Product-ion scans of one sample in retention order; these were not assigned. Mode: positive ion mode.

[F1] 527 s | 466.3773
- > 30 %: 466.3726
- 10–30 %: 464.3648 451.3697 421.3571 365.3734 365.0352 359.1977 334.7082 322.8127 283.2721 226.9631 223.2256 134.0891

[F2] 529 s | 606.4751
- > 30 %: 606.4683 598.4534
- 10–30 %: 597.9587 173.1562
- ≤ 10 %: 601.4393 600.9349 600.4287 598.9537 524.4503 385.8028 356.7880 269.7190 117.0917 115.1105

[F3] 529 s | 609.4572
- > 30 %: 607.4700 606.9672 606.4678 597.9532 529.4082
- 10–30 %: 600.9403 600.4380 599.4512 598.9548 598.4559 174.1600 173.1542 115.1114
- ≤ 10 %: 231.1935

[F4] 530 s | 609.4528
- > 30 %: 609.4470 607.4703 606.9692 606.4678 597.9557 173.1543
- 10–30 %: 600.9316 600.4349 598.9606 598.4575
- ≤ 10 %: 233.1764 175.1315 117.0901 115.1121

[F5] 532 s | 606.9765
- > 30 %: 606.9688 597.9561
- 10–30 %: 600.4341 598.4583 173.1534 115.1117
- ≤ 10 %: 600.9346 598.9586 299.2358 289.2366 269.7195 231.1928 175.1324 117.0916

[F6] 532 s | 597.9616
- > 30 %: 597.9547 327.7583 231.1955 173.1534 115.1126
- 10–30 %: 359.2538 298.7379 289.2390 269.7202 243.1799 233.1761 175.1338 174.1572 117.0906

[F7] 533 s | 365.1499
- > 30 %: 363.2480 339.1601 148.1200 139.1172

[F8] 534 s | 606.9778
- > 30 %: 598.9586 598.4551 597.9543 173.1534 115.1113
- 10–30 %: 600.9319 600.4299 599.4661 330.2397 298.7408 269.7199 233.1745 231.1953 117.0907

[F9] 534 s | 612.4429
- > 30 %: 609.9451 609.4449 608.9457
- 10–30 %: 610.4515 600.9344 600.4258 231.1950 173.1539
- ≤ 10 %: 601.4315 309.2796 272.1989 243.1757 214.1516 174.1606

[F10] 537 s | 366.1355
- > 30 %: 366.1379
- 10–30 %: 268.2310 243.0949 239.2340 133.0871

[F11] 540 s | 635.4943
- > 30 %: 635.4893
- 10–30 %: 627.4739 626.9779
- ≤ 10 %: 633.5372 633.4436 627.9813 535.8890 531.8970 366.1413 299.2401 259.9185 175.1341 173.1528 115.1121

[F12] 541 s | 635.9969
- > 30 %: 635.9910 173.1529
- 10–30 %: 628.4679 627.4786 626.9752 118.0946 115.1121
- ≤ 10 %: 629.9604 627.9991 559.3678 330.2383 301.2076 233.1801 175.1301

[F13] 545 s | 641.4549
- > 30 %: 638.9713 638.4683 637.9661
- 10–30 %: 641.4495 639.4717
- ≤ 10 %: 630.4637 629.9506 629.4651 429.2864 272.1949 243.1763 173.1545 159.1384 115.1143

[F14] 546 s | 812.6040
- > 30 %: 812.5932 810.6210 810.1165 809.6160
- 10–30 %: 809.9325 117.0889
- ≤ 10 %: 531.9109 350.9520 327.7626 327.1781 173.1534 159.1359 116.1110 116.0746

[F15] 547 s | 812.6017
- > 30 %: 812.5910 810.6221 810.1108 809.6118
- 10–30 %: 802.1037 233.1755 231.1926 175.1344 173.1538
- ≤ 10 %: 543.4034 486.8706 212.1675 133.0849 115.1105

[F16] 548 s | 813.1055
- > 30 %: 810.6200 810.1157 809.6149
- 10–30 %: 811.1184 802.1113 349.2646 233.1751 232.1946 231.1985 173.1525 115.1142
- ≤ 10 %: 739.4843 187.1004 117.0939

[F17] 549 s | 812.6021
- > 30 %: 812.5903 810.6155 810.1132 809.6109
- 10–30 %: 173.1524
- ≤ 10 %: 809.4984 371.2351 347.2815 234.1869 233.1738 231.2001 117.0912 115.1109 93.0724

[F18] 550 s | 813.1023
- > 30 %: 813.0949 811.1155 810.6180 810.1163 809.6130
- 10–30 %: 173.1527 117.0918
- ≤ 10 %: 809.4703 561.4396 371.2349 289.2341 233.1769 231.1980 115.1119

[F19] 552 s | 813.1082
- > 30 %: 813.0975 811.1183 810.6205 810.1161 809.6152
- 10–30 %: 173.1532 115.1116 115.0744
- ≤ 10 %: 809.7079 801.6059 327.7610 231.1912 175.1302 174.1557

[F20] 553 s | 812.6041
- > 30 %: 812.5950 810.6171 810.1169 809.6157
- 10–30 %: 173.1520
- ≤ 10 %: 810.5415 809.7346 802.1093 801.5853 801.0947 233.1750 231.1944 117.0903 115.1128

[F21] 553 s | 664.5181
- > 30 %: 664.5111
- 10–30 %: 656.4816 656.0009 117.0903
- ≤ 10 %: 662.5864 661.4904 661.4438 658.4725 657.0042 554.8970 272.2544 233.1753 173.1523 115.1099

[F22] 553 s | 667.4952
- > 30 %: 667.4872 665.5131 665.0109 664.5077
- 10–30 %: 656.9927 656.5042 655.9926 371.2450 233.1742 231.1947 175.1322 173.1563 115.1080
- ≤ 10 %: 495.2767

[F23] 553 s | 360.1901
- > 30 %: 163.0758 105.0338
- 10–30 %: 177.0757 107.9679
- ≤ 10 %: 164.0745 107.0858

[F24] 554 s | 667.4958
- > 30 %: 667.4926 665.5145 665.0109 664.5093
- 10–30 %: 656.5010 655.9935 173.1553
- ≤ 10 %: 659.4693 658.9730 658.5150 658.4742 269.7170 233.1746 214.1565

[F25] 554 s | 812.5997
- > 30 %: 812.5948 810.6174 810.1146 809.6141
- 10–30 %: 173.1530 117.0917
- ≤ 10 %: 809.7358 808.6204 309.2798 233.1748 231.1942 175.1623 174.1553 115.1120

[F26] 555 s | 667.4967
- > 30 %: 667.4895 665.5104 665.0126 664.5109
- 10–30 %: 173.1540
- ≤ 10 %: 658.4720 657.0011 656.4951 655.9933 371.2460 327.7571 231.1938 117.0897 115.1121

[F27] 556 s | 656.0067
- > 30 %: 653.5344 653.4926 411.3732 385.8098 309.2239 298.7424 291.2120 269.7148 243.1762 233.1784 174.1582 173.1536 117.0910 115.1101

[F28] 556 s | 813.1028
- > 30 %: 813.0941 810.6177 810.1158 809.6156
- 10–30 %: 811.1171 173.1547 115.1108
- ≤ 10 %: 809.5344 801.6156 298.7420 233.1717 231.1927 214.1588 174.1556

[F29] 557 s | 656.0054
- > 30 %: 655.9969 173.1530
- 10–30 %: 653.5051 298.7365 243.1702 233.1738 231.1974 115.1121
- ≤ 10 %: 521.4054 356.7794 337.1034 289.2404 232.1985 117.0909

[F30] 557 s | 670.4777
- > 30 %: 667.9897 667.4892 666.9869
- 10–30 %: 668.4850
- ≤ 10 %: 659.4797 658.9733 658.4738 562.4014 369.2693 300.0700 231.1964 173.1529 117.0925 115.1108

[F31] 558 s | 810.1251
- > 30 %: 810.1170
- 10–30 %: 173.1527
- ≤ 10 %: 808.5760 801.6111 801.0875 405.3204 269.7199 255.1606 233.1765 231.1903 175.1319 117.0915 115.1103 115.0768

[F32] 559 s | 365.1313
- > 30 %: 365.1357
- ≤ 10 %: 253.1426 243.0934 226.9482 210.1251 141.1107

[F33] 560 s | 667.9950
- > 30 %: 667.9911 243.1761 233.1763 231.1947 214.1545 173.1533
- 10–30 %: 665.0160 656.9955 289.2376 269.7195 185.1339 175.1346 174.1565 115.1106

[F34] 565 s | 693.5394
- > 30 %: 693.5299
- 10–30 %: 691.5065 117.0871
- ≤ 10 %: 690.6268 690.5466 687.4969 685.5259 685.0848 685.0261 327.7631 233.1819 173.1557 157.1200 109.0969

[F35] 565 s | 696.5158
- > 30 %: 696.5113 694.5309 694.0330 693.5308
- 10–30 %: 687.5049 685.5142 629.5158 301.2073 271.1596 173.1519 117.0902 115.1123
- ≤ 10 %: 371.3407 255.2279

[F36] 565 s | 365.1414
- > 30 %: 332.1955 243.1012 217.0357 177.1046 175.9556 158.9648 116.9758

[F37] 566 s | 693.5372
- > 30 %: 693.5307
- 10–30 %: 685.0151 173.1525
- ≤ 10 %: 691.5067 690.5046 688.0020 687.4985 686.0157 685.5226 233.1727 231.1961 117.0908 115.1121 99.0849

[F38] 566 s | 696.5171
- > 30 %: 696.5095 694.0333 693.5311
- 10–30 %: 694.5298 115.1139
- ≤ 10 %: 693.6159 685.5200 685.0142 369.2672 269.7180 233.1736 175.1355 173.1519 117.0929

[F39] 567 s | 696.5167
- > 30 %: 696.5112 694.5346 694.0330 693.5316
- 10–30 %: 173.1534
- ≤ 10 %: 686.0173 685.5173 685.0182 269.7209 241.1964 233.1729 175.1336 117.0915 115.1133

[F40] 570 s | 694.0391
- > 30 %: 694.0316
- 10–30 %: 173.1524
- ≤ 10 %: 688.0039 686.0265 685.5192 685.0137 311.2156 289.2361 233.1750 231.1934 175.1290 118.0963 117.0909 115.1112

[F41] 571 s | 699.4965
- > 30 %: 699.4902 697.0132 696.5105 696.0064
- 10–30 %: 697.5123
- ≤ 10 %: 695.5311 695.4013 687.9998 485.3484 281.2489 255.2312 173.1525 115.1112 109.1011

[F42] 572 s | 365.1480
- > 30 %: 363.2632 363.1836 348.3313 303.1670 299.2095 231.0788 214.9740 200.8601 198.0887 151.1025 133.1009 129.9838 119.0839

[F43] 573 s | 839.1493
- > 30 %: 839.1397
- 10–30 %: 830.1102 278.7353 233.1751 231.1938 173.1545 115.1103
- ≤ 10 %: 832.5851 611.4573 429.2777 427.2843 289.2586 282.2548 116.1131

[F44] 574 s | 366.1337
- > 30 %: 366.1371
- 10–30 %: 364.2111 319.2893 261.0433 244.0987 243.0933 214.9566 159.1258 133.0852 129.9861 116.9716

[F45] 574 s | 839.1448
- > 30 %: 839.1339
- 10–30 %: 311.2268 175.1339 173.1525 115.1101
- ≤ 10 %: 837.5833 837.5200 596.4915 233.1763 232.1833 231.1959 149.0603 118.1010 115.0763

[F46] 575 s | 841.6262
- > 30 %: 839.6395 839.1339 838.6348
- ≤ 10 %: 838.3331 830.6470 327.7585 313.1906 290.2324 233.1713 231.1932 173.1524 117.0886 115.1131 99.0817

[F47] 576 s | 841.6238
- > 30 %: 841.6124 839.6399 839.1371 838.6338
- 10–30 %: 233.1758 173.1549
- ≤ 10 %: 798.0997 589.4382 579.4171 530.9164 405.3098 175.1326 149.1284 115.1156

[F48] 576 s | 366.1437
- > 30 %: 366.1412
- 10–30 %: 363.0551 362.7900 324.3254 244.0974 243.0931 217.0342 214.9655

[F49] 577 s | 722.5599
- > 30 %: 722.5535 719.8612 719.6268 715.9087 679.4668 281.2538 255.2250 241.1940 177.0935 175.1339 141.1106 137.1359 119.0862 117.0932

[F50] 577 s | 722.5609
- > 30 %: 720.5538 720.1921 719.5423 719.4627 719.3625 465.3764 409.3974 400.1735 282.2450 265.0821 241.2001 227.1998 173.1546 115.1170

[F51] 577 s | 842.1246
- > 30 %: 839.6359 839.1367 838.6381
- 10–30 %: 842.1166 840.1428 173.1539 115.1127
- ≤ 10 %: 840.2617 839.7527 830.6193 481.3764 349.2149 241.1940 231.1939

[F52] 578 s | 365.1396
- > 30 %: 365.1355
- ≤ 10 %: 363.2519 363.1506 347.2632 300.8591 200.0298 192.9487 184.8878 149.0312 141.1153

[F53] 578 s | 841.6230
- > 30 %: 841.6156 839.6396 839.1367 838.6364 173.1536
- 10–30 %: 233.1752 231.1921 117.0896 115.1122
- ≤ 10 %: 836.9737 445.3035 311.2164 291.2205 116.1174

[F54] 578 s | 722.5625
- > 30 %: 719.6485 719.5133 715.0414 714.0341 707.4963 541.2965 453.2414 429.2922 328.2649 291.2212 283.2611 233.1749 206.1210 115.1109

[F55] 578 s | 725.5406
- > 30 %: 725.5305 723.5574 723.0549 722.5557
- 10–30 %: 715.0389 270.2145 233.1768 175.1310 173.1526
- ≤ 10 %: 722.3395 356.7937 310.2771 117.0920 115.0757

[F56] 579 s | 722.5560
- > 30 %: 722.5491
- 10–30 %: 173.1541 117.0934 115.1130
- ≤ 10 %: 720.6716 720.5425 720.1984 718.5932 717.5247 715.0531 714.5331 714.0366 706.4852 175.1338

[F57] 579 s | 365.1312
- > 30 %: 365.1341
- ≤ 10 %: 363.1630 243.0987 232.1105 226.9539 225.1186 216.8349 170.0952 149.0166

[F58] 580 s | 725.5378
- > 30 %: 725.5338 723.5510 723.0519 722.5520
- 10–30 %: 173.1552
- ≤ 10 %: 722.3165 722.0454 685.4278 563.3775 482.3666 270.2161 243.1801 231.1986 115.1115

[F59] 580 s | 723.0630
- > 30 %: 723.0526
- 10–30 %: 721.3226 173.1524
- ≤ 10 %: 720.5491 715.5274 714.5386 714.0381 430.2896 427.3062 289.2404 283.2642 233.1728 231.1961 117.0894

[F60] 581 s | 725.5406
- > 30 %: 725.5312 723.0545 722.5546
- 10–30 %: 723.5569 173.1529
- ≤ 10 %: 722.3217 717.5145 715.0335 714.5434 714.0422 233.1723 231.1938 117.0913 115.1117

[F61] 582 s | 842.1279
- > 30 %: 839.6390 839.1404 838.6356
- 10–30 %: 842.1183 840.1349 231.1926 173.1525 117.0928 115.1124
- ≤ 10 %: 839.7553 829.3826 299.2375 233.1790 175.1337

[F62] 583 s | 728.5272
- > 30 %: 726.0344 725.5304 725.0283
- 10–30 %: 726.5339
- ≤ 10 %: 726.6907 724.8698 717.0221 369.2469 359.7595 243.1733 214.1625 175.1409 173.1524 115.1119

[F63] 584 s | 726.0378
- > 30 %: 726.0323 723.5552 723.0536 722.5515 173.1527
- 10–30 %: 724.0572 715.0392 231.1964 117.0912 115.1122
- ≤ 10 %: 723.6522 717.0183 714.5462 174.1578

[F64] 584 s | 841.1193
- > 30 %: 841.1096 839.1364 838.6340 173.1523
- 10–30 %: 233.1736 117.0903 115.1116
- ≤ 10 %: 830.1135 369.2543 291.2233 289.2393 231.1951 175.1332 116.1153

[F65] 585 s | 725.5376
- > 30 %: 725.5303 723.0534 722.5534
- 10–30 %: 723.5560
- ≤ 10 %: 722.3204 716.5103 714.5452 714.0402 337.1097 298.7388 231.1975 173.1538 117.0904 115.1116

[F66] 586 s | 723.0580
- > 30 %: 723.0524 269.7213 233.1761 231.1948 214.1560 173.1536 115.1128
- 10–30 %: 714.0349 327.7592 301.2177 298.7407 243.1769 175.1321 117.0920

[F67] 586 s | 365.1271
- > 30 %: 281.9914 219.1808 197.9771 158.9667 151.0918 135.0833 107.9642 100.9548

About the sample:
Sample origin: Homo sapiens
Acquired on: maXis
Study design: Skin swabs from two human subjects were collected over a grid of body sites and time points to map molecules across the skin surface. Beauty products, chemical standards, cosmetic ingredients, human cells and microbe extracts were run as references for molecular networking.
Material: skin swab
Title: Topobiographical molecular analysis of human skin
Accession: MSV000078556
